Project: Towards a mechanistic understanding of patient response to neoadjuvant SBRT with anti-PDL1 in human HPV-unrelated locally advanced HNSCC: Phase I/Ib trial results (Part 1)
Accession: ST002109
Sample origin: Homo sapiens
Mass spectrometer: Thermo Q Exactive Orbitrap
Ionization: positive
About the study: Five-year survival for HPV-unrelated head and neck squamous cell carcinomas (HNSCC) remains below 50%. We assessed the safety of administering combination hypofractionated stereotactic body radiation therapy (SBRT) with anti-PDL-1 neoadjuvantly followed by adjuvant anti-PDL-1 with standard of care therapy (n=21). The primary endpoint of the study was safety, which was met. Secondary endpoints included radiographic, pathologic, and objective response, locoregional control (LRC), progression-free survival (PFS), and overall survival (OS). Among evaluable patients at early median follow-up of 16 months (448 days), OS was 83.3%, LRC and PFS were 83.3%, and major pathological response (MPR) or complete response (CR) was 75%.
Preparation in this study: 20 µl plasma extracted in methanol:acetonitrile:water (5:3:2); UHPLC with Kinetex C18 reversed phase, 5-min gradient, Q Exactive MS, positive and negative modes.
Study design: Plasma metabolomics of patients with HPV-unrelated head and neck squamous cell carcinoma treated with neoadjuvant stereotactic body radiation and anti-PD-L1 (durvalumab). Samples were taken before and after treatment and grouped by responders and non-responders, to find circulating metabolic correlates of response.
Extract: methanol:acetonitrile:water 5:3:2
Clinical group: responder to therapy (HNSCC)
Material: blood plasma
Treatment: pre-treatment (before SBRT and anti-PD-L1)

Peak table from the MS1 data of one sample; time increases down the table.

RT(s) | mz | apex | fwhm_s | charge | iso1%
63 | 536.165 | 2.3e4 | 3 | - | -
64 | 112.051 | 4.4e4 | 57 | - | -
64 | 375.878 | 3.2e4 | 7 | - | -
64 | 154.967 | 3.0e4 | 20 | - | -
64 | 322.077 | 2.6e4 | 3 | - | -
64 | 129.102 | 2.3e4 | 4 | - | -
64 | 112.062 | 1.8e4 | 5 | - | -
64 | 176.013 | 1.4e5 | 33 | - | -
64 | 73.533 | 6.1e4 | 27 | - | -
64 | 187.133 | 2.4e4 | 4 | - | -
64 | 135.102 | 3.2e4 | 9 | - | -
64 | 189.039 | 2.6e4 | 5 | - | -
64 | 180.102 | 2.2e4 | 6 | - | -
65 | 647.798 | 1.0e5 | 13 | - | -
65 | 153.033 | 3.6e4 | 27 | - | -
65 | 207.050 | 3.2e4 | 4 | - | -
65 | 359.903 | 3.1e4 | 9 | - | -
65 | 360.151 | 3.1e4 | 16 | - | -
65 | 684.202 | 2.8e4 | 11 | - | -
65 | 630.771 | 2.5e4 | 5 | - | -
65 | 357.066 | 2.3e4 | 8 | - | -
65 | 482.154 | 2.1e4 | 2 | - | -
65 | 159.006 | 1.9e4 | 3 | - | -
65 | 229.032 | 6.0e4 | 4 | - | -
65 | 111.541 | 5.8e4 | 34 | - | -
65 | 224.076 | 4.2e4 | 6 | - | -
65 | 152.995 | 2.9e4 | 8 | - | -
65 | 107.071 | 2.8e4 | 24 | - | -
65 | 594.157 | 2.6e4 | 7 | - | -
65 | 117.960 | 2.5e4 | 2 | - | -
65 | 284.266 | 2.3e4 | 6 | - | -
65 | 182.058 | 2.0e4 | 4 | - | -
65 | 98.513 | 3.5e5 | 33 | - | -
65 | 122.547 | 1.8e5 | 19 | - | -
65 | 102.536 | 1.2e5 | 6 | - | -
65 | 112.018 | 1.0e5 | 23 | - | -
65 | 167.999 | 5.2e4 | 27 | - | -
65 | 97.515 | 3.3e4 | 19 | - | -
65 | 208.039 | 2.9e4 | 18 | - | -
66 | 109.023 | 4.0e4 | 20 | - | -
